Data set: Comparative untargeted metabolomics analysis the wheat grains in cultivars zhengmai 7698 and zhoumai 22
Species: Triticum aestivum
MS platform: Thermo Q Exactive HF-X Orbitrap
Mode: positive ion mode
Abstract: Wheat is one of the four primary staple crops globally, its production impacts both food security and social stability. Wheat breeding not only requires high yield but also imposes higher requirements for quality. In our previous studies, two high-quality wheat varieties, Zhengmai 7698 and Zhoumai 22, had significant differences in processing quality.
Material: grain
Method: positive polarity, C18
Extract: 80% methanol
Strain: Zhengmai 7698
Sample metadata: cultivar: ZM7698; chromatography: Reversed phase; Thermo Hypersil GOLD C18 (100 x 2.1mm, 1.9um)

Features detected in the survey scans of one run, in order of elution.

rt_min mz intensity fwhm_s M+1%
0.04 127.0390 5.2e6 3 -
0.06 143.0338 4.6e6 3 -
0.10 107.0494 3.8e6 29 -
0.11 127.0390 5.6e6 6 -
0.11 113.0235 3.5e6 5 -
0.20 143.0338 5.1e6 8 -
0.20 113.0236 3.6e6 3 -
0.25 113.0236 3.5e6 16 -
0.35 117.0912 3.6e6 28 -
0.52 248.9007 2.3e7 1 -
0.52 280.9267 2.1e7 1 -
0.52 123.0443 2.1e7 14 7
0.52 182.9956 1.6e7 1 -
0.52 118.9642 1.5e7 1 -
0.52 197.0111 1.3e7 1 -
0.52 191.1182 1.2e7 10 12
0.52 199.0115 9.4e6 1 -
0.52 336.9313 8.7e6 1 -
0.52 260.9213 8.5e6 1 -
0.52 207.1132 7.8e6 11 -
0.52 177.9929 7.0e6 1 -
0.52 322.9158 6.9e6 1 -
0.52 261.9193 6.0e6 1 -
0.52 293.9340 5.9e6 2 -
0.52 201.0070 5.3e6 2 -
0.52 179.0367 4.4e6 1 -
0.52 322.9522 4.3e6 1 -
0.52 113.0237 8.6e6 35 -
0.52 107.0495 4.3e6 41 -
0.52 265.9399 3.4e6 2 -
0.52 186.9912 3.3e6 3 -
0.53 143.0340 2.5e7 10 6
0.53 246.9443 2.3e7 2 -
0.53 175.0281 2.0e7 3 -
0.53 143.0018 1.8e7 3 -
0.53 167.0229 1.5e7 2 -
0.53 102.9707 1.4e7 3 -
0.53 181.0386 1.3e7 2 -
0.53 177.0437 1.3e7 3 -
0.53 261.1601 8.7e6 7 16
0.53 185.0421 8.6e6 34 8
0.53 145.0174 8.5e6 3 -
0.53 278.9709 8.2e6 2 -
0.53 153.0051 8.1e6 3 -
0.53 163.0280 7.0e6 2 -
0.53 214.9179 6.6e6 2 -
0.53 139.0547 5.9e6 3 -
0.53 247.0128 5.9e6 3 -
0.53 136.0045 5.6e6 3 -
0.53 161.0124 5.4e6 3 -
0.53 234.9219 5.0e6 3 -
0.53 131.0016 4.9e6 3 -
0.53 264.9548 4.5e6 2 -
0.53 235.1445 4.3e6 6 -
0.53 159.0504 3.6e6 4 -
0.53 121.0175 3.4e6 2 -
0.53 232.9286 3.3e6 2 -
0.54 125.0392 1.7e7 3 -
0.54 248.9377 1.3e7 2 -
0.54 127.0351 7.2e6 4 -
0.54 216.9115 6.4e6 2 -
0.54 219.1132 5.6e6 20 14
0.54 243.1108 4.2e6 3 -
0.54 177.0075 4.2e6 3 -
0.54 162.9919 4.1e6 3 -
0.54 282.2795 2.4e7 4 23
0.54 304.2615 1.5e7 3 21
0.54 366.2321 3.7e6 2 -
0.54 310.3109 3.4e6 5 -
0.55 196.0033 2.2e7 7 3
0.56 173.0291 1.5e7 7 -
0.56 181.0498 5.4e6 41 -
0.57 153.0548 1.1e7 36 10
0.58 124.0395 4.7e6 37 -
0.59 205.1339 2.2e7 41 -
0.59 129.0548 7.1e6 8 -
0.61 149.9720 4.4e6 38 -
0.62 159.0134 8.7e6 38 -
0.62 117.0549 5.6e6 38 -
0.63 111.0444 6.3e6 40 7
0.65 129.0548 6.9e6 5 -
0.66 139.0391 7.9e6 23 -
0.67 149.9612 2.1e7 8 -
0.67 125.0235 4.1e6 51 -
0.69 241.9543 3.3e6 33 -
0.70 145.0496 1.1e7 40 -
0.70 115.0393 5.1e6 38 -
0.71 181.9874 1.3e7 36 -
0.73 119.0858 3.3e6 41 -
0.74 123.0443 1.5e7 28 -
0.75 129.0548 6.4e6 5 -
0.76 140.0469 7.8e6 39 -
0.76 141.0547 3.8e6 41 -
0.77 149.9611 2.5e7 4 -
0.77 199.0604 2.2e7 39 11
0.78 155.0704 1.3e7 39 -
0.83 129.0548 6.0e6 2 -
0.89 144.9976 5.5e6 36 -
0.90 118.0866 8.3e6 36 -
0.90 140.0682 4.3e6 34 -
